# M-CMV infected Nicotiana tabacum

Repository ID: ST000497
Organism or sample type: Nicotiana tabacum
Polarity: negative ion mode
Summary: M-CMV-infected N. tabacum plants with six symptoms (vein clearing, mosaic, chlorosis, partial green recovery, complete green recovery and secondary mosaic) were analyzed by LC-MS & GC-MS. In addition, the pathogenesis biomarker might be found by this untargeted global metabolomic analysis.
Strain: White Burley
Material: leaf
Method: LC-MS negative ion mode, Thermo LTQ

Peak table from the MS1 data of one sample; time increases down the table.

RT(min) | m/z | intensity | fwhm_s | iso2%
6.18 | 353.4 | 5.0e3 | 6 | -
6.18 | 902.2 | 3.7e3 | 11 | -
6.18 | 630.9 | 3.0e3 | 3 | -
6.18 | 657.9 | 2.7e3 | 4 | -
6.18 | 623.9 | 2.4e3 | 7 | -
6.18 | 903.7 | 2.3e3 | 4 | -
6.18 | 577.6 | 2.1e3 | 2 | -
6.18 | 449.7 | 1.7e3 | 5 | -
6.18 | 627.3 | 2.6e3 | 11 | -
6.18 | 890.2 | 2.5e3 | 16 | -
6.18 | 125.0 | 2.4e3 | 4 | -
6.18 | 529.7 | 1.8e3 | 6 | -
6.18 | 585.6 | 1.4e3 | 4 | -
6.18 | 463.3 | 1.4e3 | 7 | -
6.18 | 970.9 | 1.1e3 | 4 | -
6.19 | 694.3 | 4.5e3 | 7 | -
6.19 | 641.7 | 4.4e3 | 6 | -
6.19 | 640.6 | 3.8e3 | 7 | -
6.19 | 690.9 | 3.2e3 | 5 | -
6.19 | 679.5 | 3.2e3 | 3 | -
6.19 | 656.8 | 2.6e3 | 10 | -
6.19 | 738.8 | 1.9e3 | 3 | -
6.19 | 796.9 | 1.8e3 | 3 | -
6.19 | 722.7 | 1.7e3 | 7 | -
6.19 | 839.7 | 1.4e3 | 4 | -
6.19 | 824.3 | 1.3e3 | 10 | -
6.20 | 336.5 | 6.7e3 | 12 | -
6.20 | 683.8 | 4.3e3 | 4 | -
6.20 | 609.6 | 2.8e3 | 4 | -
6.20 | 567.8 | 2.8e3 | 4 | -
6.20 | 352.9 | 2.8e3 | 3 | -
6.20 | 596.6 | 2.7e3 | 4 | -
6.20 | 182.1 | 2.7e3 | 28 | -
6.20 | 698.7 | 2.2e3 | 12 | -
6.20 | 410.8 | 2.2e3 | 2 | -
6.20 | 736.6 | 1.7e3 | 5 | -
6.20 | 462.7 | 1.7e3 | 4 | -
6.20 | 85.1 | 1.3e3 | 32 | -
6.20 | 896.4 | 1.3e3 | 7 | -
6.20 | 857.4 | 6.8e3 | 8 | -
6.20 | 778.6 | 5.2e3 | 11 | -
6.20 | 610.8 | 4.0e3 | 3 | -
6.20 | 803.5 | 4.0e3 | 5 | -
6.20 | 625.0 | 3.8e3 | 5 | -
6.20 | 747.7 | 3.4e3 | 10 | -
6.20 | 878.7 | 1.9e3 | 3 | -
6.20 | 231.1 | 1.2e3 | 4 | -
6.21 | 131.0 | 5.2e3 | 12 | -
6.21 | 809.6 | 5.0e3 | 18 | -
6.21 | 655.8 | 4.7e3 | 12 | -
6.21 | 807.6 | 4.7e3 | 6 | -
6.21 | 651.8 | 4.6e3 | 16 | -
6.21 | 566.8 | 4.6e3 | 9 | -
6.21 | 788.9 | 4.4e3 | 3 | -
6.21 | 710.6 | 4.3e3 | 4 | -
6.21 | 609.0 | 3.9e3 | 5 | -
6.21 | 681.5 | 3.8e3 | 3 | -
6.21 | 823.3 | 3.7e3 | 13 | -
6.21 | 612.2 | 2.3e3 | 13 | -
6.21 | 706.9 | 2.2e3 | 2 | -
6.21 | 437.3 | 2.1e3 | 3 | -
6.21 | 382.7 | 2.0e3 | 4 | -
6.21 | 703.8 | 1.8e3 | 3 | -
6.21 | 211.3 | 1.6e3 | 6 | -
6.21 | 553.5 | 1.6e3 | 8 | -
6.21 | 575.7 | 1.4e3 | 4 | -
6.21 | 604.8 | 1.3e3 | 6 | -
6.21 | 909.7 | 9.2e2 | 2 | -
6.21 | 970.1 | 9.2e2 | 5 | -
6.22 | 564.8 | 5.3e3 | 6 | -
6.22 | 806.5 | 5.2e3 | 9 | -
6.22 | 607.8 | 4.5e3 | 10 | -
6.22 | 869.6 | 3.7e3 | 3 | -
6.22 | 505.7 | 3.5e3 | 5 | -
6.22 | 670.6 | 3.1e3 | 9 | -
6.22 | 916.7 | 2.4e3 | 4 | -
6.22 | 627.8 | 2.2e3 | 4 | -
6.22 | 539.7 | 1.5e3 | 7 | -
6.22 | 783.9 | 1.3e3 | 4 | -
6.22 | 786.7 | 1.3e3 | 3 | -
6.22 | 713.8 | 1.2e3 | 3 | -
6.23 | 659.0 | 6.4e3 | 2 | -
6.23 | 371.1 | 5.6e3 | 5 | -
6.23 | 837.3 | 5.3e3 | 10 | -
6.23 | 889.4 | 5.3e3 | 6 | -
6.23 | 665.6 | 5.0e3 | 6 | -
6.23 | 674.8 | 4.5e3 | 3 | -
6.23 | 642.8 | 4.4e3 | 4 | -
6.23 | 407.7 | 3.9e3 | 4 | -
6.23 | 695.1 | 3.6e3 | 4 | -
6.23 | 327.2 | 3.4e3 | 5 | -
6.23 | 337.5 | 3.4e3 | 7 | -
6.23 | 689.4 | 3.0e3 | 10 | -
6.23 | 392.1 | 2.5e3 | 3 | -
6.23 | 181.1 | 2.4e3 | 33 | -
6.23 | 579.8 | 1.9e3 | 7 | -
6.23 | 853.6 | 1.8e3 | 3 | -
6.23 | 910.8 | 1.7e3 | 2 | -
6.23 | 251.3 | 1.6e3 | 4 | -
6.23 | 383.5 | 1.6e3 | 2 | -
